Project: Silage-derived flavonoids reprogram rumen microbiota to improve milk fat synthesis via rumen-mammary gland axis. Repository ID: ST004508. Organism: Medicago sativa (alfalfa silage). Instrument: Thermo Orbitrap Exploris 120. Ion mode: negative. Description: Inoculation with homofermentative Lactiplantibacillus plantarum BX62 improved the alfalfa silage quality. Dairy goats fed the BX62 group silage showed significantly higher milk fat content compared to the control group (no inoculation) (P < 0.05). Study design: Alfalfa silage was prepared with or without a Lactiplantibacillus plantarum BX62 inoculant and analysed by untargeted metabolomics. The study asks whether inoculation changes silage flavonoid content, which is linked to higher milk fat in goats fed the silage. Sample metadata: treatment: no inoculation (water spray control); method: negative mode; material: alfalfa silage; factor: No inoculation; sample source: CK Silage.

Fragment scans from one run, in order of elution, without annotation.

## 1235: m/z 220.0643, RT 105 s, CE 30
220.064: 3; 134.072: 4; 133.069: 100

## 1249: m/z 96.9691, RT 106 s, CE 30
78.959: 100

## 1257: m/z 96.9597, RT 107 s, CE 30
96.960: 100; 78.959: 7

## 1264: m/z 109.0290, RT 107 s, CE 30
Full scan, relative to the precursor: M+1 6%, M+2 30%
109.029: 100; 66.035: 1

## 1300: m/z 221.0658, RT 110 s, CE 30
135.064: 4; 134.072: 10; 133.069: 100

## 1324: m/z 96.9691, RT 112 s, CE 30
78.959: 100

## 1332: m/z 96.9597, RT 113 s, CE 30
96.960: 100; 78.959: 7

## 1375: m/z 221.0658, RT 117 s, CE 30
135.064: 4; 134.072: 10; 133.069: 100

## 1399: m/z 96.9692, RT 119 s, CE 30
78.959: 100

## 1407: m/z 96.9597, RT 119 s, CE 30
96.960: 100; 78.959: 8

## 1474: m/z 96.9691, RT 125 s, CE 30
78.959: 100

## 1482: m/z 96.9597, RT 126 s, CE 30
96.960: 100; 78.959: 8

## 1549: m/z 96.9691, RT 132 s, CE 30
78.959: 100

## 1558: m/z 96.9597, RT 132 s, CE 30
96.960: 100; 78.959: 9

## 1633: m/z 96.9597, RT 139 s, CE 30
96.960: 100; 78.959: 9; 69.034: 1

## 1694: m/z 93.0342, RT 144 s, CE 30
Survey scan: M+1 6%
93.034: 100; 92.050: 1; 92.026: 1

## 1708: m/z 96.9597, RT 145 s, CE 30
96.960: 100; 78.959: 10; 69.034: 1

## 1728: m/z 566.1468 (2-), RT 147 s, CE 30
727.190: 83; 709.178: 34; 514.120: 35; 217.034: 57; 199.024: 90; 175.024: 82; 155.034: 62; 145.050: 38; 139.003: 62; 127.039: 100

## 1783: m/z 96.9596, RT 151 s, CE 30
96.960: 100; 78.959: 10

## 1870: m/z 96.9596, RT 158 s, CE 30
96.960: 100; 95.050: 1; 78.959: 10; 69.034: 1

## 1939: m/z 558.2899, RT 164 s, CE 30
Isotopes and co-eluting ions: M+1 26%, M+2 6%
173.101: 5; 172.097: 100; 130.087: 27

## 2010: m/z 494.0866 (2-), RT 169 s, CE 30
703.133: 6; 527.089: 6; 509.075: 10; 351.055: 8; 286.042: 14; 285.039: 100; 193.050: 7; 193.034: 4; 175.040: 5; 113.024: 14

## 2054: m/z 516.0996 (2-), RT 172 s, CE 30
703.133: 10; 527.090: 8; 509.076: 17; 351.056: 11; 330.069: 15; 329.065: 100; 315.048: 9; 314.042: 21; 299.018: 7; 113.024: 19

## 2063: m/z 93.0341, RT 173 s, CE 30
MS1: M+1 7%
93.034: 100

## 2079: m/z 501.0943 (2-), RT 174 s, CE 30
703.133: 11; 527.090: 8; 509.076: 18; 351.056: 10; 300.058: 15; 299.055: 100; 285.037: 7; 284.031: 22; 175.039: 6; 113.024: 16

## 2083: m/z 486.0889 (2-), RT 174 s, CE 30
703.133: 7; 527.091: 6; 509.076: 14; 351.056: 7; 270.048: 15; 269.044: 100; 195.065: 6; 193.050: 4; 193.034: 5; 113.024: 14

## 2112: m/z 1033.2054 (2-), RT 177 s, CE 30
1033.205: 54; 839.147: 11; 704.136: 15; 703.132: 100; 527.092: 26; 509.076: 82; 351.055: 21; 193.034: 20; 175.024: 9; 157.014: 9

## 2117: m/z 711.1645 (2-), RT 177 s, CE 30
703.131: 35; 516.099: 25; 509.077: 29; 351.056: 13; 330.069: 15; 329.065: 100; 314.041: 15; 195.066: 13; 193.051: 29; 165.055: 12

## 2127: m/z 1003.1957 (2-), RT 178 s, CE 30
1003.193: 63; 704.135: 15; 703.132: 100; 673.122: 16; 527.091: 29; 509.075: 93; 351.055: 27; 193.034: 24; 175.024: 10; 157.013: 11

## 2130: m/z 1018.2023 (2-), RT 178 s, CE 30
1034.208: 16; 1033.205: 38; 1004.197: 16; 1003.194: 41; 704.135: 24; 703.132: 100; 527.091: 29; 509.075: 98; 351.055: 27; 193.035: 23

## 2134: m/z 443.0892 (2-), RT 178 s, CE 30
333.045: 8; 330.069: 16; 329.065: 100; 314.042: 28; 299.018: 10; 223.060: 38; 205.050: 11; 164.047: 15; 113.024: 13; 99.008: 10

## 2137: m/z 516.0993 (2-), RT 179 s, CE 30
703.133: 11; 527.091: 9; 509.076: 19; 351.056: 10; 330.068: 15; 329.065: 100; 315.048: 8; 314.042: 20; 193.034: 6; 113.024: 17

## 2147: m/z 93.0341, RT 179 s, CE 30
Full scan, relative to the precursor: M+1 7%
93.034: 100

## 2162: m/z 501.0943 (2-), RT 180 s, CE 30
527.088: 16; 509.076: 32; 351.056: 20; 330.069: 13; 329.065: 81; 314.042: 15; 300.059: 14; 299.055: 100; 284.031: 19; 113.024: 28

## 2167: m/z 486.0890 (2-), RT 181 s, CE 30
703.133: 11; 527.091: 8; 509.076: 17; 351.055: 9; 299.055: 10; 270.048: 13; 269.044: 100; 193.032: 5; 175.040: 3; 113.024: 13

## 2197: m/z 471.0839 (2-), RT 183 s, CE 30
673.123: 10; 527.086: 7; 509.076: 14; 351.055: 8; 270.048: 14; 269.044: 100; 193.034: 5; 163.039: 5; 145.029: 6; 113.024: 12

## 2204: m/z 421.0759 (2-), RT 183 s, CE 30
329.065: 37; 315.049: 54; 300.026: 16; 285.039: 100; 223.060: 36; 193.051: 17; 179.034: 33; 165.055: 19; 113.024: 19; 99.008: 16

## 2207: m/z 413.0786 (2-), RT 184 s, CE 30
333.045: 6; 299.055: 5; 285.039: 7; 270.047: 14; 269.044: 100; 223.060: 34; 205.050: 8; 164.047: 12; 113.024: 11; 99.008: 9

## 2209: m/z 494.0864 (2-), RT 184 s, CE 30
703.134: 6; 527.088: 8; 509.076: 12; 351.055: 10; 329.065: 13; 315.049: 13; 299.055: 11; 286.042: 15; 285.039: 100; 113.024: 22

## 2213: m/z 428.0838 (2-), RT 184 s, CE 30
330.069: 16; 329.065: 100; 314.042: 30; 299.055: 22; 223.060: 9; 193.050: 39; 175.040: 9; 134.037: 16; 113.024: 17; 99.008: 12

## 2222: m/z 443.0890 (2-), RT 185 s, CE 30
333.045: 8; 330.068: 15; 329.065: 100; 315.047: 8; 314.042: 26; 223.060: 42; 205.050: 10; 164.047: 13; 113.024: 13; 99.008: 9

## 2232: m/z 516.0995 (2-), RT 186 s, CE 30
703.133: 11; 527.090: 8; 509.076: 18; 351.056: 11; 330.069: 18; 329.065: 100; 315.047: 9; 314.042: 20; 175.040: 7; 113.024: 17

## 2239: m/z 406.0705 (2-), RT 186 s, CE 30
351.055: 6; 333.045: 6; 299.055: 12; 286.042: 14; 285.039: 100; 193.050: 30; 175.039: 8; 134.036: 10; 113.024: 9; 99.008: 10

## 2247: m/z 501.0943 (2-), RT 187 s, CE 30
703.135: 12; 527.088: 14; 509.076: 28; 351.056: 17; 329.065: 57; 314.042: 11; 300.059: 14; 299.055: 100; 284.031: 20; 113.024: 26

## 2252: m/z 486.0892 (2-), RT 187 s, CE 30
703.133: 12; 527.087: 15; 509.076: 29; 351.056: 18; 300.058: 13; 299.055: 83; 284.032: 18; 270.048: 15; 269.044: 100; 113.024: 27

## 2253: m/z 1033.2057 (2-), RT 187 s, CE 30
1033.204: 51; 839.147: 12; 704.136: 17; 703.132: 100; 527.092: 28; 509.076: 88; 351.055: 24; 193.034: 22; 175.024: 10; 157.014: 10

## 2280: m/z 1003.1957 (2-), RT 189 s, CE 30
1003.193: 60; 704.136: 13; 703.133: 82; 673.122: 34; 527.090: 31; 509.076: 100; 351.055: 29; 193.034: 27; 175.024: 12; 157.014: 12

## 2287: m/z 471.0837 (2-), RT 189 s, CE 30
673.123: 9; 527.087: 7; 509.076: 15; 351.055: 9; 270.048: 14; 269.044: 100; 193.034: 6; 163.040: 5; 145.029: 7; 113.024: 13

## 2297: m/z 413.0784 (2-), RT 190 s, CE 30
329.065: 31; 299.055: 45; 284.031: 12; 270.048: 13; 269.044: 100; 223.060: 29; 193.051: 16; 163.039: 14; 113.024: 18; 99.008: 14

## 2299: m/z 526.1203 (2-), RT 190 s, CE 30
333.045: 32; 330.069: 18; 329.065: 100; 314.042: 21; 195.065: 17; 193.050: 79; 165.055: 50; 150.032: 17; 134.037: 17; 113.024: 32

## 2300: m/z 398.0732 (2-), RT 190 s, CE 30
333.044: 5; 285.039: 21; 284.031: 5; 270.048: 18; 269.044: 100; 193.050: 42; 175.040: 14; 134.037: 14; 113.024: 10; 99.008: 9

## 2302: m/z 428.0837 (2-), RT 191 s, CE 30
333.045: 9; 330.069: 15; 329.065: 100; 315.047: 8; 314.042: 25; 193.050: 41; 175.040: 10; 134.037: 12; 113.024: 14; 99.008: 9

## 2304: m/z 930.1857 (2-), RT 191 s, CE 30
1004.198: 23; 1003.193: 50; 857.173: 25; 703.132: 72; 527.100: 100; 509.076: 75; 351.056: 31; 333.045: 44; 329.064: 38; 193.051: 80

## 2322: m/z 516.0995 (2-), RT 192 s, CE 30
703.133: 11; 509.076: 18; 353.086: 32; 351.056: 11; 330.069: 16; 329.065: 100; 314.042: 21; 179.034: 17; 173.045: 22; 113.024: 18

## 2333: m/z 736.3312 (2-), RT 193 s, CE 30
1414.644: 9; 1413.651: 16; 1121.563: 6; 1120.557: 25; 1119.554: 48; 1101.545: 6; 707.322: 16; 706.821: 68; 706.319: 100; 320.091: 7

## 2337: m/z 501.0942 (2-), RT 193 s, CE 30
527.088: 18; 509.076: 32; 351.055: 22; 330.069: 14; 329.065: 100; 314.042: 20; 300.059: 14; 299.055: 89; 284.031: 17; 113.024: 32

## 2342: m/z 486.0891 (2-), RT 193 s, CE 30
703.133: 11; 527.089: 9; 509.076: 20; 351.055: 10; 299.055: 24; 284.031: 4; 270.047: 13; 269.044: 100; 193.031: 6; 113.024: 15

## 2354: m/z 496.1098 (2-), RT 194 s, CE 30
341.101: 9; 333.045: 17; 270.047: 14; 269.044: 100; 193.051: 13; 175.024: 8; 165.055: 14; 163.039: 21; 121.029: 9; 113.024: 15

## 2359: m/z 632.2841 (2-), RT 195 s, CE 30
940.459: 4; 939.455: 9; 896.469: 3; 895.465: 8; 877.456: 4; 781.435: 6; 763.423: 6; 632.284: 100; 623.278: 4; 299.054: 11

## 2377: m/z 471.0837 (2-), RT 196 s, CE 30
673.123: 9; 527.087: 6; 509.076: 14; 351.055: 9; 270.048: 13; 269.044: 100; 193.033: 5; 163.039: 5; 145.029: 6; 113.024: 13

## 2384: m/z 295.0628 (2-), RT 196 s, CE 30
489.102: 65; 447.091: 47; 286.042: 13; 285.039: 95; 284.031: 100; 223.544: 20; 223.042: 100; 101.024: 31; 96.960: 29; 81.034: 48

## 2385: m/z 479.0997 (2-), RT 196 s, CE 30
513.107: 28; 479.098: 36; 431.096: 42; 391.077: 18; 382.070: 20; 299.054: 16; 285.039: 19; 269.044: 100; 175.040: 24; 113.024: 26

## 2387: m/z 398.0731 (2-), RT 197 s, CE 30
333.045: 7; 299.055: 11; 270.048: 14; 269.044: 100; 193.050: 33; 175.040: 5; 163.039: 5; 134.037: 10; 113.024: 11; 99.008: 9

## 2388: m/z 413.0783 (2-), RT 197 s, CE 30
330.069: 15; 329.065: 100; 314.042: 25; 299.055: 36; 256.996: 17; 163.039: 40; 145.029: 15; 113.024: 15; 98.956: 16; 96.960: 53

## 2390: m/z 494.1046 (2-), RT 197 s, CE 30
513.108: 22; 494.104: 41; 461.107: 44; 406.081: 37; 397.075: 27; 299.055: 100; 269.044: 34; 193.051: 22; 175.040: 38; 113.024: 34

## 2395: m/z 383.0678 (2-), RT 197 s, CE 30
351.055: 4; 333.045: 5; 285.039: 10; 270.048: 14; 269.044: 100; 163.039: 35; 145.029: 14; 119.050: 14; 113.024: 10; 99.008: 8

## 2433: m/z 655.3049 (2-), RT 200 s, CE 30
1253.593: 12; 1252.599: 54; 1251.594: 94; 1250.587: 9; 1089.546: 14; 958.506: 14; 957.501: 24; 626.297: 15; 625.795: 54; 625.294: 100

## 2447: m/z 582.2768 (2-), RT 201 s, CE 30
1107.539: 10; 1106.541: 56; 1105.539: 100; 973.495: 11; 552.768: 9; 552.267: 14; 399.091: 13; 195.065: 9; 165.055: 15; 152.011: 10

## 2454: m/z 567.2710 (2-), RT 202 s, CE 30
1077.531: 11; 1076.531: 55; 1075.529: 100; 954.472: 7; 943.488: 11; 807.416: 8; 567.273: 22; 537.261: 8; 205.071: 9; 131.034: 11

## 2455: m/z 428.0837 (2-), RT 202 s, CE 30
330.068: 16; 329.065: 100; 315.047: 10; 314.042: 33; 299.018: 11; 193.050: 38; 175.040: 11; 134.037: 18; 113.024: 17; 99.008: 13

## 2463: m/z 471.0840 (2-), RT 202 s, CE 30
673.123: 9; 527.087: 7; 509.076: 14; 351.055: 9; 270.048: 14; 269.044: 100; 193.035: 6; 163.039: 4; 145.029: 6; 113.024: 13

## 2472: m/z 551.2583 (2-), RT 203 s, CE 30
954.474: 6; 953.470: 12; 777.403: 4; 733.414: 3; 601.372: 2; 551.258: 100; 542.251: 3; 205.071: 3; 149.045: 2; 131.034: 2

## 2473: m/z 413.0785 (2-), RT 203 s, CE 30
333.045: 19; 330.069: 16; 329.065: 100; 314.041: 29; 299.055: 51; 269.044: 84; 223.060: 22; 163.039: 47; 113.024: 25; 99.008: 17

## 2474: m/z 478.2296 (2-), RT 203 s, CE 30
809.421: 2; 808.416: 8; 807.414: 16; 781.433: 3; 777.403: 3; 479.734: 2; 478.229: 100; 149.045: 2; 113.024: 6; 101.024: 5

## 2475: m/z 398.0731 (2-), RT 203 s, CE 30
300.058: 14; 299.055: 100; 284.031: 32; 269.044: 72; 223.133: 17; 193.051: 23; 163.039: 42; 119.050: 15; 113.024: 19; 99.008: 13

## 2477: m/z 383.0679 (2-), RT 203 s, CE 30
497.091: 4; 351.055: 5; 333.045: 6; 270.048: 14; 269.044: 100; 163.039: 33; 145.029: 8; 119.050: 11; 113.024: 8; 99.008: 6

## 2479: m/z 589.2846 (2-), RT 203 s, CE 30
1121.558: 15; 1120.557: 56; 1119.553: 100; 958.501: 4; 957.503: 9; 559.775: 6; 559.273: 12; 486.746: 4; 486.245: 9; 124.398: 5

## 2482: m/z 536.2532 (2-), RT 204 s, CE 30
924.462: 7; 923.459: 13; 777.401: 4; 733.414: 4; 536.252: 100; 399.091: 10; 152.011: 3; 137.024: 5; 131.034: 4; 113.024: 5

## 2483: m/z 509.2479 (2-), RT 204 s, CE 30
961.487: 9; 960.483: 46; 959.481: 100; 827.437: 10; 479.237: 8; 329.070: 7; 299.055: 10; 131.034: 5; 113.024: 10; 106.612: 5

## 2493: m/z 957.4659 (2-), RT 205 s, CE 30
959.461: 1; 957.465: 100; 913.478: 1; 896.469: 1; 895.466: 4; 778.407: 1; 777.402: 6; 701.383: 1; 619.380: 1; 157.013: 1

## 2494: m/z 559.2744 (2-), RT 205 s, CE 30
1061.536: 13; 1060.535: 51; 1059.533: 100; 958.507: 9; 957.502: 18; 559.275: 18; 486.745: 12; 486.244: 25; 205.071: 5; 131.035: 6

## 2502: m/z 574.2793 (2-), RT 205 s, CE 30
1091.547: 13; 1090.546: 53; 1089.543: 100; 1071.522: 2; 205.070: 4; 131.034: 3; 121.175: 2; 121.064: 5

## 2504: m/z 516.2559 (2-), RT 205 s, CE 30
975.501: 9; 974.499: 47; 973.497: 100; 811.442: 7; 473.202: 10; 413.216: 10; 329.065: 23; 267.071: 22; 249.060: 23; 113.024: 19

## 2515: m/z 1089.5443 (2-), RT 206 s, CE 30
1091.528: 1; 1089.543: 100; 1071.536: 2; 1027.543: 1; 881.485: 1; 763.424: 1; 605.403: 1; 205.071: 2; 163.060: 1; 157.014: 1

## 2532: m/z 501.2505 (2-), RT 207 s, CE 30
945.490: 10; 944.489: 45; 943.486: 100; 509.075: 4; 351.056: 3; 329.065: 8; 299.055: 21; 284.031: 5; 113.024: 9; 104.835: 4

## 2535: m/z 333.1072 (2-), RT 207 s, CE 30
607.200: 28; 418.105: 19; 417.102: 100; 399.091: 70; 333.107: 46; 317.024: 17; 271.108: 66; 246.112: 46; 217.073: 17; 152.011: 85

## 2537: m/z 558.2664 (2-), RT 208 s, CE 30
954.472: 4; 953.470: 7; 791.420: 4; 747.429: 4; 633.397: 3; 615.387: 3; 558.266: 100; 549.259: 3; 205.071: 4; 163.061: 3

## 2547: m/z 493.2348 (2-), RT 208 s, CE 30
779.419: 9; 631.346: 9; 587.355: 7; 493.233: 100; 478.730: 13; 478.229: 31; 473.325: 6; 462.234: 5; 205.071: 5; 113.024: 6

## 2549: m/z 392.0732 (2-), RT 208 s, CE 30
487.085: 8; 330.069: 16; 329.065: 100; 315.046: 6; 314.042: 31; 299.018: 8; 121.029: 60; 113.024: 12; 99.008: 31; 85.029: 10

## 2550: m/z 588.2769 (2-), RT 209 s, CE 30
1119.552: 100; 1118.542: 57; 1117.538: 100; 957.502: 8; 559.270: 11; 420.205: 9; 329.066: 15; 299.054: 10; 286.042: 25; 285.039: 42

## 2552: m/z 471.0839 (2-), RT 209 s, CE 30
673.122: 9; 527.086: 7; 509.076: 15; 351.055: 8; 270.048: 13; 269.044: 100; 193.034: 6; 163.039: 4; 145.029: 7; 113.024: 15

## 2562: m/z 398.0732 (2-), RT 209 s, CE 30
333.045: 8; 299.055: 17; 270.048: 14; 269.044: 100; 223.133: 9; 193.050: 28; 163.039: 7; 134.037: 8; 113.024: 11; 99.008: 8

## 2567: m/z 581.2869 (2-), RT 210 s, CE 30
1105.565: 10; 1104.561: 55; 1103.559: 100; 462.201: 3; 205.071: 3; 163.060: 3; 143.035: 2; 122.732: 3; 122.621: 5

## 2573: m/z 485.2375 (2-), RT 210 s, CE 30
808.417: 5; 807.414: 12; 791.417: 4; 747.426: 3; 633.398: 3; 615.386: 3; 485.237: 100; 299.055: 3; 269.044: 10; 113.024: 6

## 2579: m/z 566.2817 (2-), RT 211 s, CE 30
1075.551: 15; 1074.551: 54; 1073.548: 100; 387.142: 8; 225.006: 11; 205.070: 4; 164.071: 5; 131.034: 4; 121.029: 4; 119.286: 5

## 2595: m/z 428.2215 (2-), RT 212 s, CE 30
799.436: 9; 798.432: 43; 797.429: 100; 665.387: 9; 384.237: 48; 258.994: 9; 257.999: 15; 256.996: 65; 113.024: 10; 96.960: 99

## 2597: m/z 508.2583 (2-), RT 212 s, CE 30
959.504: 10; 958.504: 49; 957.502: 100; 456.320: 5; 455.315: 17; 339.178: 7; 131.035: 3; 119.035: 3; 113.024: 8; 106.392: 4

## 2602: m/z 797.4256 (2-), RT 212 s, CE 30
797.425: 100; 795.413: 11; 528.104: 4; 527.101: 21; 497.091: 3; 333.045: 11; 269.044: 13; 193.050: 22; 175.024: 5; 163.039: 4

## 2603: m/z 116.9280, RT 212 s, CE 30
116.928: 100; 99.925: 4; 99.008: 3; 74.025: 1; 73.029: 25

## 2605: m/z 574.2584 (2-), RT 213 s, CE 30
1090.544: 40; 1089.542: 72; 544.754: 26; 544.254: 37; 456.318: 28; 455.314: 100; 337.112: 25; 329.065: 25; 269.044: 16; 131.035: 17

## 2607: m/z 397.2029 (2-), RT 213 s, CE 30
646.365: 8; 645.361: 22; 620.385: 3; 619.382: 9; 397.203: 100; 269.044: 5; 149.045: 3; 113.024: 9; 89.024: 17; 85.029: 9

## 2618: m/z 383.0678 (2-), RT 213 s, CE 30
351.056: 5; 333.045: 5; 270.048: 14; 269.044: 100; 173.093: 7; 163.039: 32; 145.029: 8; 119.050: 12; 113.024: 8; 99.008: 6

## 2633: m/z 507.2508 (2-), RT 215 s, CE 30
957.501: 40; 955.485: 14; 487.248: 10; 486.747: 49; 486.245: 100; 470.733: 9; 470.232: 20; 463.102: 12; 285.039: 13; 284.031: 18

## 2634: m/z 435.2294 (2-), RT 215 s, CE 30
813.450: 8; 812.449: 43; 811.445: 100; 405.219: 6; 332.691: 3; 332.190: 11; 316.177: 4; 249.060: 11; 113.024: 12; 96.959: 5

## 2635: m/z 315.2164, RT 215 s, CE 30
301.030: 13; 300.026: 100; 272.031: 5; 165.990: 5

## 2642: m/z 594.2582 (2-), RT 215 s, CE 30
996.487: 5; 995.479: 8; 777.399: 5; 573.266: 12; 572.764: 60; 572.263: 100; 551.759: 3; 551.258: 8; 542.254: 5; 520.256: 5

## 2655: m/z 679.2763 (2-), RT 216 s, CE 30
1017.508: 4; 1016.508: 21; 1015.506: 44; 486.746: 8; 486.245: 16; 329.065: 4; 300.058: 15; 299.055: 100; 285.036: 7; 284.031: 36

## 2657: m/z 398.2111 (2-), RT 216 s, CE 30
398.210: 100; 382.699: 31; 382.198: 78; 367.694: 8; 367.193: 22; 269.044: 20; 223.133: 13; 89.024: 10; 88.040: 32; 85.029: 12

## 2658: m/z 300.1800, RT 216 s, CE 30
300.178: 6; 286.037: 11; 285.035: 100; 284.031: 80; 257.040: 3; 256.037: 5; 130.087: 2

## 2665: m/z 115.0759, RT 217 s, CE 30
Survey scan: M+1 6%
115.097: 1; 115.076: 100; 114.934: 1; 114.056: 8

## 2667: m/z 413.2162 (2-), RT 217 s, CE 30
413.215: 100; 403.203: 5; 398.206: 5; 397.705: 24; 397.203: 59; 382.699: 7; 382.198: 14; 113.024: 4; 101.024: 5; 89.024: 4

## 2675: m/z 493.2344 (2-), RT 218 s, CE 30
661.356: 10; 617.367: 8; 585.339: 3; 503.335: 6; 493.234: 100; 485.324: 6; 484.228: 4; 449.122: 8; 298.047: 4; 113.024: 4

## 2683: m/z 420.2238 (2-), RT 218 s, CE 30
781.433: 51; 661.359: 32; 360.283: 32; 359.278: 100; 247.136: 24; 201.149: 47; 113.024: 32; 101.024: 31; 96.960: 35; 89.024: 23

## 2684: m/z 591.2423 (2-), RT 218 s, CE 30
914.439: 4; 913.439: 6; 871.451: 3; 870.453: 17; 869.450: 41; 827.441: 4; 413.215: 5; 285.040: 3; 270.047: 11; 269.044: 100

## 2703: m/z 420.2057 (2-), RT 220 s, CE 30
662.360: 3; 661.357: 7; 617.368: 5; 585.340: 3; 503.336: 5; 485.325: 4; 420.206: 100; 113.024: 4; 101.024: 5; 89.024: 4

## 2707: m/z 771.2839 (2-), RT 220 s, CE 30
988.478: 44; 987.475: 100; 925.478: 8; 661.355: 9; 329.065: 9; 299.055: 9; 286.042: 11; 285.039: 82; 270.047: 11; 269.044: 94

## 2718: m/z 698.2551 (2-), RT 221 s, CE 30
843.429: 7; 842.422: 42; 841.418: 100; 779.416: 5; 662.358: 2; 661.356: 8; 286.042: 12; 285.039: 81; 270.048: 9; 269.044: 74

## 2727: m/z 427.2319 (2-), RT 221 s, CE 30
797.456: 8; 796.452: 49; 795.449: 100; 384.237: 48; 347.020: 17; 327.215: 14; 269.044: 11; 256.997: 7; 113.024: 12; 96.960: 22
